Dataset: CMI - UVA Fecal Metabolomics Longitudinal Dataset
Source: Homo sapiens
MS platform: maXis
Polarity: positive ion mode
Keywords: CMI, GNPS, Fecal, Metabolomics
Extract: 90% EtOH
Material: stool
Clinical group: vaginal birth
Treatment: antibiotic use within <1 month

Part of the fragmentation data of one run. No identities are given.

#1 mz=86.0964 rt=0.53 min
85.0313 9
85.9623 12
86.0593 17
86.0963 100

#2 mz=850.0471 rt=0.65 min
129.9391 4
227.9281 10
228.9138 7
229.9243 5
243.9411 5
245.9349 10
245.9582 4
246.9397 4
248.9146 4
299.9351 4
339.9446 4
451.9391 5
451.9775 4
543.9606 9
563.9622 8
655.9755 6
675.9769 8
693.9958 4
695.9980 6
807.9979 100
809.0061 11
850.0511 4

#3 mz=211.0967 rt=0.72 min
84.0465 7
84.0793 13
84.9588 12
87.0431 7
91.0542 6
102.9705 7
105.0341 85
106.0344 11
126.9615 7
136.1095 7
147.9563 6
149.0132 6
149.0299 9
149.0586 100
150.0561 7
163.0240 10
167.9781 7
168.9296 7
174.9907 14
184.9925 6
189.0430 9
195.1257 7

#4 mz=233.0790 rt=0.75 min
84.9605 24
86.0983 9
99.0781 6
105.0343 15
106.9939 5
113.9645 6
118.0929 5
126.9919 6
135.0090 5
138.9994 6
143.9946 5
145.0152 14
162.9650 6
163.0063 10
164.9875 7
180.1164 5
181.0412 6
191.0095 6
193.0040 13
198.0599 6
211.0136 6
233.0802 100

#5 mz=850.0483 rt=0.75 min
182.9721 5
203.9607 4
212.9200 11
227.9274 14
228.9102 6
238.9483 5
245.9348 13
246.9234 6
288.0380 4
327.9811 5
344.7523 5
360.9409 9
431.9475 4
493.9210 4
543.9573 9
655.9743 5
675.9933 14
680.4874 4
807.9285 8
808.0049 100
809.0068 14
850.0604 5

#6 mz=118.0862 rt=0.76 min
99.0409 6
118.0861 100

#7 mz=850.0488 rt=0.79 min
212.9194 6
224.9160 8
225.9322 7
227.9294 10
228.9046 10
234.9618 10
245.9330 12
246.9214 12
267.9086 8
299.9326 12
327.9876 6
339.9564 9
451.9682 6
543.9703 9
562.8856 6
563.9753 16
676.0026 19
676.9813 9
694.4346 7
808.0034 100
809.0258 19
850.0447 17

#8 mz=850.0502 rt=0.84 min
151.9997 5
167.9385 5
175.9882 5
187.9465 5
212.9176 6
227.9245 13
228.9085 8
236.9587 7
245.9309 5
299.9256 12
431.9476 5
523.5190 6
563.9748 16
583.9791 5
655.9750 7
675.9788 15
694.0028 7
722.8495 6
808.0025 100
808.9861 8
809.0318 7
850.0527 13

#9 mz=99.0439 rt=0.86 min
96.0070 15
99.0448 100

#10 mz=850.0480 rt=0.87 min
101.9892 4
129.0564 3
182.9718 3
212.9132 5
227.9262 5
233.9859 5
245.9355 14
246.9218 9
299.9242 4
307.9346 4
359.9371 5
451.9469 5
456.9525 4
543.9564 10
628.0042 4
655.9794 6
675.9781 23
676.9617 4
693.9883 4
808.0055 100
808.9457 4
809.0032 17

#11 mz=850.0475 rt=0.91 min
173.9946 4
175.9880 11
185.9476 4
210.9168 5
227.9304 8
228.9139 10
232.9175 5
236.9585 8
245.9377 11
248.9209 4
299.9280 5
412.9274 4
431.9475 5
543.9687 4
552.0050 6
563.9841 5
583.9634 4
675.9931 13
807.9241 7
808.0023 100
809.0082 16
850.0534 13

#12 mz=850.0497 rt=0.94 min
147.9591 2
175.9880 5
207.9207 4
227.9299 2
245.9358 6
246.9182 3
299.9286 3
312.1326 2
319.9348 4
436.9892 2
543.9583 4
563.9662 4
620.2626 2
655.9940 3
675.9804 10
676.9882 3
682.9061 3
808.0016 100
809.0060 21
809.9882 3
810.0221 4
850.0469 11

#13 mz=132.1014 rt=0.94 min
84.0789 8
84.9599 36
86.0957 100
86.8715 3
92.9511 10
102.9710 12
132.1037 46

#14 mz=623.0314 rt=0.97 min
186.9622 53
206.9673 30
210.9208 32
212.9186 40
225.9348 30
226.9146 34
227.9264 40
229.9232 41
243.9392 37
245.9385 80
267.9449 32
269.9331 50
289.9503 33
331.9515 100
393.9749 41
411.9782 31
455.9802 33
475.9950 59
494.0029 31
540.0054 83
558.0098 41
623.0259 81

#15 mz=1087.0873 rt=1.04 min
125.0252 3
146.0868 3
161.0290 4
166.0857 12
166.9535 3
183.9577 3
229.9211 7
243.9400 3
244.9235 4
247.9340 3
300.9253 3
319.9321 7
321.9237 3
390.8685 3
433.9407 6
565.9557 4
677.9701 8
789.9869 5
922.0117 100
923.0186 15
924.0154 6
1013.9642 5

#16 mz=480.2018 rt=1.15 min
103.0555 23
120.0809 100
131.0480 13
139.9986 6
166.0877 79
197.0150 9
208.0490 6
213.9333 6
228.0172 8
242.0400 7
269.1277 6
294.9706 6
298.0920 10
337.1708 7
338.1130 7
338.9864 6
376.9741 6
380.9928 6
386.9248 7
390.0413 9
396.8618 6
398.0362 6

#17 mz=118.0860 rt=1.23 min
84.0516 7
85.0257 5
88.0233 9
99.1321 8
99.8737 9
100.0308 9
100.9888 5
106.9435 7
118.0847 100

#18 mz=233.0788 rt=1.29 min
84.9599 60
86.0957 13
95.0472 8
95.0862 9
100.9712 13
101.0569 9
125.9867 40
132.1013 17
143.1205 8
143.9970 20
154.9106 11
162.0057 16
163.0248 19
164.1212 8
179.0689 10
181.0282 8
182.1003 11
183.0190 10
187.1482 20
195.0803 9
223.0534 10
233.0818 100

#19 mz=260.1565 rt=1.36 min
83.0605 9
84.9577 10
86.0956 33
88.9519 10
132.1025 33
137.0584 9
141.9582 15
142.1253 25
144.1079 9
174.0028 11
176.0732 12
178.9999 9
186.1081 10
195.1452 10
197.1257 46
199.0972 11
223.0571 19
226.1321 9
239.8874 11
241.1408 10
242.1492 100
243.1358 52

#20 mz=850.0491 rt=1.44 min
185.9455 4
225.9335 6
226.9111 4
245.1468 4
245.9388 8
246.9252 6
247.9338 8
299.9272 7
319.9319 4
543.9594 5
544.9801 4
562.8597 5
563.9738 8
565.9279 4
583.9782 5
655.9431 8
675.9819 11
676.9820 6
693.9922 4
808.0038 100
809.0085 22
850.0525 15

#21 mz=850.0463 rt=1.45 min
164.9583 4
167.9399 5
175.0332 7
226.9142 5
227.9265 10
228.9102 10
232.9216 4
245.9336 5
246.9204 8
247.9326 10
259.9421 4
299.9330 7
320.9202 5
347.7287 4
451.9386 4
651.0317 4
655.9789 5
675.9830 14
695.9811 4
808.0002 100
808.9933 19
810.0168 7

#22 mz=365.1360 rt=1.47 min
82.0685 5
112.9909 4
127.8803 5
149.0565 4
156.8908 4
159.0068 5
203.1429 8
210.0780 5
213.1277 7
221.0361 5
222.0481 5
229.1101 7
233.0714 4
243.1057 10
261.0231 5
291.0175 5
303.0595 4
311.1660 7
325.0607 4
329.1731 10
334.4019 4
365.1391 100

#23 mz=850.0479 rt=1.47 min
153.9879 6
162.9667 5
183.9536 5
212.9146 6
216.9521 5
225.9333 6
228.9137 12
235.9761 5
245.9351 5
246.9174 7
247.9368 6
248.9165 5
317.9389 6
319.9404 8
461.9962 5
543.9618 8
563.9769 9
675.9705 12
808.0051 100
809.0197 23
810.0143 6
834.1863 6

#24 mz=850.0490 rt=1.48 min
175.9867 4
225.9281 5
227.9275 6
228.9117 5
232.9229 2
236.9603 4
245.9361 10
247.9348 3
248.9195 6
319.9344 4
325.0968 3
364.9484 3
391.9349 3
431.9662 2
531.2127 2
583.9932 2
675.9770 12
695.9553 2
808.0020 100
809.0131 10
810.0072 3
850.0492 11

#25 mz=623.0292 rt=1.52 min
164.9580 24
185.9516 25
208.9622 32
212.9189 25
215.0015 23
225.9297 38
241.9483 32
245.9358 64
246.9191 33
248.9173 36
254.9235 23
267.9388 49
288.9315 25
331.9610 32
393.9700 47
413.9728 27
455.9902 64
475.9898 31
477.9902 33
539.9988 32
558.0189 36
623.0319 100

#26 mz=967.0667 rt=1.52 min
96.0256 7
155.9923 11
175.9858 7
185.9491 9
228.9113 14
229.9234 9
237.9601 7
300.0625 7
324.0508 8
374.8282 7
403.9680 8
516.9777 8
551.6931 8
605.2408 8
645.0151 8
707.4905 8
779.9417 9
789.9835 12
820.6928 10
922.0079 100
923.0117 15
924.0342 8

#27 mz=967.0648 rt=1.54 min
106.9671 7
164.9578 6
191.0316 6
229.8938 7
229.9215 11
232.9199 6
238.9605 9
248.9170 7
258.9631 8
259.9317 7
327.9434 6
379.0765 6
411.9735 9
506.0106 8
650.8019 6
677.9786 6
721.8401 6
789.9995 10
803.0533 6
921.9243 6
922.0177 100
923.0141 19

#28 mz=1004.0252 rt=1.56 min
84.0822 32
84.9614 11
111.9742 10
188.9560 9
213.0731 9
258.0056 12
265.9396 12
282.8763 13
297.9247 12
356.9463 12
448.8586 15
510.4691 14
550.3081 11
584.9714 9
597.9911 12
679.9761 9
788.0219 13
921.9955 11
943.9889 100
944.9279 12
945.0009 26
983.5956 10

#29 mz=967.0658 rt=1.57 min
166.0248 7
210.9308 6
229.9194 9
246.2340 6
247.9390 7
248.9200 6
250.9088 6
287.0186 6
321.9241 14
339.9386 6
350.9901 7
352.0239 7
379.0183 6
486.1168 9
583.9943 7
605.8662 7
719.4427 9
788.8335 6
789.9838 12
921.9219 6
922.0125 100
923.0153 18

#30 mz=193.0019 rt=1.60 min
84.9594 100
100.9644 10
104.0098 13
107.0490 21
116.9661 14
119.9359 17
121.0656 14
128.9875 40
134.9487 10
135.0400 15
148.9783 14
149.0651 12
150.9565 15
152.8994 9
160.9131 12
164.9855 18
165.0099 44
167.0056 15
171.0579 16
174.9929 40
183.0191 40
193.0042 22

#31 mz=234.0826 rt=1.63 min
84.9620 36
86.0948 60
105.0339 28
109.1032 24
118.9979 22
132.1006 100
138.9886 25
139.0296 23
157.0508 30
162.9916 23
174.9847 28
175.1195 42
187.1404 65
188.1446 20
191.0535 25
193.0032 77
205.0492 21
209.9150 23
214.9961 21
223.0435 25
225.0431 23
234.0816 85

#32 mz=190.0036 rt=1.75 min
83.0840 12
84.9592 100
109.9791 6
118.9665 11
125.9858 9
127.0470 16
131.9294 13
132.9044 5
145.0167 9
147.9974 7
152.9442 8
158.9690 11
163.0296 30
173.0823 14

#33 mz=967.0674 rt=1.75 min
149.0660 7
154.9958 4
247.9339 7
299.9261 12
317.9486 5
340.4126 7
360.9543 6
400.8804 5
436.9149 6
476.9981 5
485.0197 4
525.9532 4
549.7679 5
591.3773 10
600.4336 7
668.9641 4
671.9617 6
677.9593 5
789.9843 15
922.0117 100
923.0192 18
925.4005 6

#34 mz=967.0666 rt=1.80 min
139.9747 7
153.0115 6
165.9399 6
167.9414 8
210.9207 5
213.9217 11
229.9199 20
237.9745 7
238.9594 7
246.9303 6
247.9339 7
249.9230 6
291.9424 6
301.0575 6
336.8130 6
342.9175 9
435.1151 7
545.9551 7
789.9947 9
922.0065 100
923.0124 42
940.9799 6

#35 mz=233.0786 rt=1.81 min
82.0317 18
84.9610 37
100.9727 10
102.9702 15
116.9593 17
120.0791 10
125.9846 31
132.8970 10
143.9990 17
144.9614 17
146.0184 13
146.9938 11
160.9516 13
162.0033 10
163.9649 10
182.9512 11
190.1248 11
190.9620 16
196.0206 11
208.0465 10
213.9521 10
233.0786 100

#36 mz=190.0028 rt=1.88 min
84.9585 100
86.9926 8
97.1018 9
99.0059 8
116.9836 8
125.9814 25
130.0518 9
131.9669 10
132.0452 9
134.9688 11
143.9754 7
143.9989 14
145.0108 10
145.0875 9
146.9576 8
149.0115 8
161.0110 10
162.0092 13
162.9762 10
163.0261 16
170.9969 9
181.0380 13

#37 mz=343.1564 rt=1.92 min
82.9780 3
84.0805 3
84.9602 4
105.0320 26
115.0057 3
149.0095 4
163.0246 3
163.0762 100
164.0795 14
164.9884 3
215.0172 4
228.9942 3
235.0535 4
242.0103 3
267.0551 3
270.1275 3
307.1881 4
320.0268 3
325.1417 3
329.1971 3
333.2235 3
341.2781 3

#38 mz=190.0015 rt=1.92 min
84.9588 100
95.0858 15
98.0586 12
102.9669 14
106.0061 7
110.0107 15
125.0610 15
126.0991 11
127.9912 12
129.0226 12
138.0640 11
138.9852 7
143.9925 12
146.0517 9
162.9696 11
164.9606 9
168.9236 12
173.1277 12
177.0063 10
181.0240 13

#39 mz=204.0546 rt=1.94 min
83.0480 10
84.9603 100
88.9480 8
97.0643 8
99.0277 7
102.9587 9
102.9665 9
117.0004 8
143.0069 17
144.0003 8
148.9474 7
153.0412 10
158.9816 8
159.1073 9
161.0126 23
163.0243 15
169.0871 10
169.1136 9
175.1196 8
177.9883 8
178.9952 15
181.0388 16

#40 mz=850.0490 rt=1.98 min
212.9196 4
224.9675 5
225.9300 7
227.9277 17
228.9083 5
245.9426 15
246.9204 12
297.9362 5
319.9304 5
370.7402 5
451.9499 7
523.9612 6
543.9597 5
563.9789 7
629.1064 5
668.7755 5
675.9882 8
696.0339 5
808.0017 100
808.0943 7
809.0041 26
810.0146 5

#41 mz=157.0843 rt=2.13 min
82.9584 19
84.9589 17
90.9002 14
93.0145 12
97.0629 15
97.9705 10
106.9934 16
108.9569 10
113.0615 16
115.0034 13
116.0739 6
116.9566 18
128.0220 5
129.0319 15
132.9987 8
138.0561 8
139.9562 13
140.0464 5
143.0129 11
157.0845 100

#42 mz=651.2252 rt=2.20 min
105.0483 10
130.9991 8
173.8224 10
232.8681 9
242.9377 7
246.9223 9
268.0244 7
271.8644 12
274.0471 10
328.7477 11
336.8756 7
337.0356 8
337.1051 100
338.1107 20
358.9463 7
373.1075 7
375.8033 7
446.9884 8
466.8764 6
471.1287 8
590.9415 9
613.7668 8

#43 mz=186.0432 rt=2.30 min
80.9447 11
84.9604 100
85.0274 12
95.0524 11
102.9687 17
105.9358 11
113.9640 12
116.0679 8
117.9807 14
122.9127 9
125.0603 9
126.9518 9
128.9889 9
139.0752 12
143.0179 10
143.9798 8
144.0023 13
145.9331 10
151.1056 10
160.9697 12
163.0324 12
168.0722 10

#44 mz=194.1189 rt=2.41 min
82.9777 5
94.0627 4
97.9892 7
100.9908 7
115.0572 7
127.0062 7
135.0417 27
139.0327 8
146.9993 10
148.9734 7
149.0093 5
152.9999 7
157.0083 7
161.0429 4
164.9811 6
166.9298 6
167.0132 4
173.0165 4
174.9949 5
177.0101 5
181.1392 8
194.1189 100

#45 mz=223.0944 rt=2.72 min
81.0728 10
84.0801 18
84.9588 9
85.0267 15
108.0792 16
110.9786 9
121.0657 18
123.1164 16
147.0466 9
148.0480 9
150.0631 11
151.0496 14
163.0598 10
163.0875 15
169.0868 14
175.9989 10
180.9498 9
187.0959 13
191.0754 11
200.0642 12
207.1480 14
223.0968 100

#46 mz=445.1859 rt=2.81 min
123.0443 100
124.0473 7
139.0375 5
147.0439 16
151.0383 86
152.0421 6
153.0536 10
163.0404 22
165.0556 15
177.0550 5
207.0653 9
247.1343 33
248.1366 6
265.1429 5
275.1301 52
285.0760 12
293.1400 69
294.1444 16
303.0878 39
304.0933 7
305.1377 7
409.1690 10

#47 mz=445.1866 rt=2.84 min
95.0474 8
119.0517 6
123.0432 88
124.0477 6
139.0379 18
147.0452 21
151.0395 100
153.0550 13
163.0403 12
165.0541 16
179.0722 9
207.0649 9
247.1311 11
275.1265 32
276.1360 9
285.0774 21
293.1398 65
294.1420 10
303.0880 45
305.1409 12
409.1688 15
442.2581 7

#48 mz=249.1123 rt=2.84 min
98.9744 28
100.0840 25
106.0714 22
107.0828 26
115.0089 28
116.0591 22
133.1020 28
141.0677 31
152.0432 25
155.0705 22
156.0571 23
159.0804 24
161.0549 22
171.0778 26
180.0991 25
200.0806 25
201.0436 37
203.0674 30
205.0127 30
207.0408 22
231.1308 30
249.1147 100

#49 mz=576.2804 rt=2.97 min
123.0432 42
124.0475 6
147.0468 13
151.0390 51
153.0542 17
163.0413 12
165.0556 8
193.0503 6
247.1322 25
267.1573 25
275.1263 14
276.1352 6
277.1432 7
293.1397 100
294.1439 17
303.0864 20
305.1404 11
337.1025 5
409.1642 7
427.1751 16
445.1874 55
446.1909 13

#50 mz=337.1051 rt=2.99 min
107.0826 3
111.0791 6
119.0772 4
123.0400 4
129.1259 4
142.1273 3
143.1071 4
145.0782 4
161.0671 3
163.1390 3
181.1208 5
227.1262 3
283.1559 5
291.1887 3
301.1674 3
318.2100 6
320.1865 4
321.2208 4
335.1490 11
335.1865 8
335.2349 5
337.1070 100

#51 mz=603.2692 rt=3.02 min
123.0445 14
151.0385 32
181.0492 11
184.0747 12
204.0862 20
209.0479 15
210.0522 13
227.0607 54
245.0694 47
246.0787 13
258.1705 31
263.0832 47
267.1648 11
305.1370 21
307.1506 13
324.1537 17
343.1093 11
415.1627 100
416.1717 15
417.1764 16
600.3076 19
601.3975 11

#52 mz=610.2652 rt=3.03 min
123.0430 30
139.0393 7
147.0430 10
149.0592 7
151.0393 70
153.0524 6
163.0402 22
165.0536 11
177.0559 12
247.1319 16
257.1166 7
275.1290 21
293.1382 100
294.1425 17
303.0884 17
305.1393 7
307.1481 11
325.1985 13
367.2054 7
427.1817 13
445.1847 56
446.1936 11

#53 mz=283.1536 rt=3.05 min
83.0470 10
93.0703 13
95.0511 11
97.0693 10
99.0410 12
119.0843 28
121.0285 16
123.1164 16
125.0604 13
139.0029 11
142.1631 10
155.1047 14
165.0901 15
183.1013 12
185.9958 10
211.1004 12
221.0735 16
231.0714 10
251.1372 13
281.0947 11
281.1327 11
283.1509 100

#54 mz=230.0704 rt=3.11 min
77.0384 11
95.0494 4
100.9915 3
105.0331 100
106.0363 26
117.0022 4
145.0161 9
149.0609 29
150.0639 42
151.0679 3
160.9910 21
161.9958 2
163.0282 5
179.0022 19
181.0377 6
197.0115 20
198.0137 3
207.0539 12
212.1016 3
215.0227 19
225.0642 7
230.0695 28

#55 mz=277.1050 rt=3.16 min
83.0483 12
99.0569 8
105.0334 15
109.0653 7
115.9548 7
120.0638 7
121.1016 9
125.1000 8
146.9967 8
149.0585 11
158.9366 10
176.0489 7
195.1438 7
202.0339 7
217.0762 12
232.2105 8
234.1546 10
235.0939 12
237.0946 8
260.1985 16
271.0735 8
277.1030 100

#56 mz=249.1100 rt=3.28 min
77.0409 5
84.0818 3
107.0848 4
125.0594 4
145.1017 6
151.0482 3
151.9710 5
153.1283 3
156.0706 4
159.0877 3
166.0841 3
166.1172 3
167.0289 3
186.0757 4
196.0777 4
207.0342 3
211.1046 4
215.9978 3
223.1444 4
230.0773 4
236.0992 4
249.1107 100

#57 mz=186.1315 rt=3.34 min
75.0261 20
77.0030 16
81.0709 10
84.0463 11
84.9602 39
93.0356 10
94.0736 9
95.0177 10
117.0345 19
123.1166 11
125.0188 13
127.0956 15
130.1175 11
130.9974 11
135.9890 10
137.0574 10
145.1076 25
151.0909 11
153.0506 10
156.0666 11
163.1147 100
164.1156 11

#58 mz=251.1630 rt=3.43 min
81.0588 9
93.0659 9
111.0801 11
122.0622 9
123.0817 12
125.0933 10
132.0804 12
137.0544 11
147.9861 10
163.1056 8
164.1171 9
167.0368 10
181.0559 11
192.1367 10
193.0882 11
195.0702 10
206.0963 9
215.0185 10
233.1219 10
233.1584 13
238.1102 17
251.1593 100

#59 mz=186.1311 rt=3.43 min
77.0060 13
79.0087 8
79.0220 21
84.9591 28
89.0424 11
95.0190 8
98.9750 9
100.9887 9
112.9913 11
114.9540 9
120.0087 9
121.0290 13
125.0609 6
127.0944 48
143.9965 10
145.1019 15
151.0752 9
163.1141 100
163.9437 10
165.1062 8
181.1284 42
182.1328 7

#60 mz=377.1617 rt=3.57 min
105.0327 8
160.9908 15
179.0026 16
180.0039 2
197.0122 8
197.0838 9
206.0880 7
215.0250 8
258.1016 100
259.1045 5
277.0749 3
295.0856 8

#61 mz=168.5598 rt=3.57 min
77.0352 3
81.0641 4
83.0463 4
84.9594 3
86.9545 3
96.9949 3
101.0260 4
105.0337 100
105.0712 4
110.0648 4
110.9759 3
112.9895 14
115.0097 5
131.0010 4
132.9868 5
133.0280 4
140.0698 4
147.0327 4
148.0550 4
157.0510 14
160.9789 4
162.8696 4

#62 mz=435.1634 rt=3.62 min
83.0503 4
83.0848 7
97.1004 13
125.0937 6
135.0760 3
171.1032 7
173.1091 4
189.1133 9
227.1279 41
228.1293 6
245.1391 37
246.1428 6
261.1079 3
377.1562 3
397.2227 10
398.2206 5
415.2320 24
416.2350 3
417.2615 4
433.2245 4
433.2575 12
435.1653 100

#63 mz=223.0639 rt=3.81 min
83.0847 5
105.0342 15
113.0940 6
133.0134 11
135.0439 6
155.0526 6
160.9589 7
164.9825 6
165.0227 7
171.0362 10
178.0923 6
190.9995 29
194.1047 6
196.9771 10
201.0955 7
207.0309 71
208.0309 10
208.1588 7
209.0155 44
210.0148 7
214.9776 5
223.0636 100
